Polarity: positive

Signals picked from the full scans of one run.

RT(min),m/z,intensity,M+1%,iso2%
10.61,343.194,1.7e4,-,-
10.61,838.627,1.6e4,-,-
10.61,456.756,1.4e4,-,-
10.61,346.259,1.4e4,-,-
10.61,288.920,1.2e4,-,-
10.61,331.845,1.1e4,-,-
10.61,473.735,1.0e4,-,-
10.61,408.770,9.6e3,-,-
10.61,361.271,9.4e3,-,-
10.61,294.834,8.5e3,-,-
10.61,416.788,8.3e3,-,-
10.61,689.554,8.2e3,-,-
10.61,700.527,8.1e3,-,-
10.61,293.178,7.7e3,-,-
10.61,199.953,7.6e3,-,-
10.61,721.580,7.3e3,-,-
10.61,538.385,7.2e3,-,-
10.61,484.248,5.8e3,-,-
10.61,345.208,5.6e3,-,-
10.61,382.747,5.5e3,-,-
10.61,271.916,4.8e4,-,-
10.61,100.955,2.2e4,-,-
10.61,476.310,2.0e4,30,-
10.61,577.517,1.9e4,35,-
10.61,797.617,1.5e4,-,-
10.61,381.743,1.4e4,42,-
10.61,378.764,1.4e4,-,-
10.61,422.761,1.4e4,-,-
10.61,143.979,1.3e4,-,-
10.61,472.734,1.2e4,56,-
10.61,575.502,1.1e4,43,-
10.61,335.163,1.0e4,-,-
10.61,395.758,9.8e3,-,-
10.61,605.549,9.6e3,-,-
10.61,450.739,9.1e3,-,-
10.61,420.765,7.3e3,-,-
10.61,490.808,7.1e3,-,-
10.61,394.752,7.1e3,-,-
10.61,464.345,6.9e3,-,-
10.61,599.498,6.8e3,-,-
10.61,294.166,6.5e3,-,-
10.61,471.716,6.3e3,-,-
10.61,625.514,5.8e3,-,-
10.61,537.709,5.7e3,-,-
10.61,494.239,5.7e3,-,-
10.62,98.961,4.8e4,-,-
10.62,230.889,4.6e4,-,-
10.62,165.987,3.4e4,-,-
10.62,407.758,2.3e4,-,-
10.62,124.956,1.6e4,-,-
10.62,627.533,1.5e4,40,-
10.62,299.890,1.0e4,-,-
10.62,601.517,9.0e3,-,-
10.62,167.985,9.0e3,-,-
10.62,407.258,7.6e3,-,-
10.62,173.928,5.7e3,-,-
10.62,370.353,7.0e3,-,-
10.62,463.265,6.6e3,-,-
10.63,96.961,5.0e4,-,-
10.63,163.992,2.5e4,-,-
10.63,943.399,1.9e4,-,-
10.63,126.971,1.1e4,-,-
10.63,303.885,7.5e3,-,-
10.63,946.402,6.1e3,-,-
10.63,230.141,5.2e4,-,-
10.63,241.884,2.9e4,-,-
10.63,225.911,2.4e4,18,-
10.63,369.351,2.3e4,28,-
10.63,247.167,1.9e4,15,-
10.63,133.927,1.2e4,-,-
10.63,91.505,9.6e3,-,-
10.63,197.916,8.3e3,-,-
10.63,176.952,7.0e3,-,-
10.63,254.912,6.1e3,-,-
10.63,243.922,5.9e3,-,-
10.63,108.961,5.8e3,-,-
10.63,215.927,5.7e3,-,-
10.63,117.959,5.6e3,-,-
10.63,266.935,5.5e3,-,-
10.64,172.957,4.7e4,-,-
10.64,131.929,2.8e4,-,-
10.64,90.508,2.5e4,-,-
10.64,174.954,2.4e4,-,-
10.64,111.983,1.8e4,-,-
10.64,118.065,1.4e4,-,-
10.64,163.098,8.8e3,-,-
10.64,99.513,8.7e3,-,-
10.64,98.512,7.4e3,-,-
10.64,148.087,6.4e3,-,-
10.64,142.976,4.2e4,-,-
10.64,184.002,1.8e4,-,-
10.64,115.963,1.4e4,-,-
10.64,125.084,1.1e4,-,-
10.64,186.955,9.6e3,-,-
10.64,238.943,9.3e3,-,-
10.64,156.984,7.7e3,-,-
10.65,89.507,4.2e4,-,-
10.65,81.521,2.9e4,-,-
10.65,68.994,1.3e4,-,-
10.65,125.082,1.1e4,-,-
10.65,165.112,9.6e3,-,-
10.65,149.082,6.6e3,-,-
10.65,127.966,6.3e3,-,-
10.66,258.887,1.2e4,-,-
10.66,82.014,7.9e3,-,-
10.66,272.933,7.6e3,-,-
10.67,169.977,2.9e4,-,-
10.67,275.888,1.5e4,-,-
10.67,61.008,9.6e3,-,-
10.68,392.815,1.1e4,13,-
10.68,176.971,7.5e3,-,-
10.68,149.956,7.0e3,-,-
10.68,231.904,5.7e3,-,-
10.69,219.899,2.9e4,-,-
10.69,123.040,1.6e4,-,-
10.69,167.013,2.2e4,-,-
10.70,112.956,2.4e4,-,-
10.70,260.925,2.1e4,-,-
10.70,297.875,8.6e3,-,-
10.70,237.907,5.7e3,-,-
10.71,236.939,9.8e3,-,-
10.71,156.041,7.1e3,-,-
10.72,208.944,3.1e4,-,-
10.72,273.955,5.7e3,-,-
10.73,171.992,1.5e4,-,-
10.73,148.976,5.5e3,-,-
10.73,185.115,5.6e3,-,-
10.80,302.926,7.2e3,-,-
10.82,218.974,1.2e4,-,-
10.84,259.892,5.9e3,-,-
10.85,276.895,8.8e3,-,-
10.89,234.949,6.5e3,-,-
10.90,318.898,8.1e3,11,-
10.90,259.892,7.7e3,-,-
10.92,259.895,8.7e3,-,-
10.93,236.939,7.8e3,-,-
10.93,114.966,1.2e4,-,-
10.96,334.871,5.9e3,-,-
10.96,145.956,5.6e3,-,-
10.97,142.971,1.2e4,-,-
10.98,219.899,6.3e3,-,-
11.00,259.895,7.8e3,-,-
11.00,279.094,4.3e4,18,-
11.00,88.953,1.9e4,-,-
11.00,198.941,1.5e4,-,-
11.00,77.039,1.2e4,-,-
11.00,131.085,9.3e3,-,-
11.00,100.112,8.8e3,-,-
11.00,88.021,8.7e3,-,-
11.00,350.837,8.3e3,-,-
11.00,220.876,8.1e3,-,-
11.01,182.985,3.8e4,-,-
11.01,287.888,1.8e4,-,-
11.01,200.995,1.1e4,-,-
11.02,236.939,7.8e3,-,-
11.08,218.977,6.9e3,-,-
11.09,219.899,5.5e3,-,-
11.10,97.968,1.8e4,-,-
11.13,236.070,2.3e4,-,-
11.15,259.895,6.3e3,-,-
11.22,97.968,1.6e4,-,-
11.26,236.939,7.4e3,-,-
11.34,236.070,3.3e4,-,-
11.36,236.073,3.1e4,-,-
11.38,236.939,6.9e3,-,-
11.41,142.973,1.1e4,-,-
11.50,241.982,3.5e4,-,-
11.50,88.953,2.2e4,-,-
11.50,77.039,2.0e4,-,-
11.50,299.049,1.2e4,-,-
11.50,88.022,1.1e4,-,-
11.50,100.112,9.4e3,-,-
11.50,231.908,9.0e3,-,-
11.50,350.836,9.0e3,-,-
11.50,280.096,5.6e3,-,-
11.51,273.951,1.2e4,-,-
11.59,298.040,8.1e3,-,-
11.67,316.052,5.6e3,-,-
11.69,273.951,1.1e4,-,-
11.70,255.942,7.3e3,-,-
11.71,236.939,5.6e3,-,-
11.73,273.951,1.1e4,-,-
11.75,255.945,7.1e3,-,-
11.77,271.916,6.5e3,-,-
11.80,273.955,1.2e4,-,-
11.83,236.939,5.8e3,-,-
11.96,273.951,1.2e4,-,-
11.96,255.942,7.4e3,-,-
